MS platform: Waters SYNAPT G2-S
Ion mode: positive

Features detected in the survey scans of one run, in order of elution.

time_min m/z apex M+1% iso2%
14.88 613.157 1.9e4 27 -
14.88 828.968 1.9e4 - -
14.88 828.872 1.6e4 - -
14.88 759.971 1.5e4 - -
14.88 813.870 1.3e4 - -
14.88 689.043 1.3e4 - -
14.88 746.130 1.3e4 68 -
14.88 759.806 1.2e4 - -
14.88 689.122 1.2e4 - -
14.88 759.721 1.1e4 139 -
14.88 829.060 1.1e4 - -
14.88 828.693 1.1e4 - -
14.88 759.882 1.1e4 - -
14.88 746.715 1.1e4 - -
14.94 203.150 1.5e5 8 -
14.94 688.968 1.2e4 - -
14.94 814.315 1.2e4 - -
14.94 158.129 1.1e4 - -
14.94 116.071 1.1e4 - -
14.94 828.295 9.8e3 - -
14.94 689.200 9.7e3 - -
15.09 605.308 4.1e4 61 -
15.09 404.174 1.1e4 - -
15.17 551.300 4.2e4 64 -
15.17 266.159 1.6e4 - -
15.23 347.121 1.8e4 - -
15.31 239.114 1.2e4 - -
15.31 298.187 1.2e4 16 -
15.37 832.238 7.5e4 76 65
15.58 246.181 1.6e5 11 1
15.66 281.051 2.0e4 - -
15.72 841.664 1.1e4 58 -
15.80 829.665 1.3e4 47 -
15.80 815.650 1.2e4 49 -
15.86 843.680 1.9e4 49 -
15.86 341.017 1.5e4 - -
15.86 803.650 9.9e3 57 16
15.92 355.069 2.8e4 33 23
15.92 817.664 1.6e4 51 18
15.92 429.088 1.2e4 - -
16.00 831.682 1.6e4 47 17
16.06 845.695 1.8e4 51 22
16.81 758.219 6.3e4 - -
16.81 760.218 3.7e4 45 -
16.81 685.202 3.5e4 - -
16.81 686.200 2.8e4 - -
17.29 759.220 4.5e4 - -
17.35 684.201 5.5e4 - -
17.97 687.200 1.2e4 - -
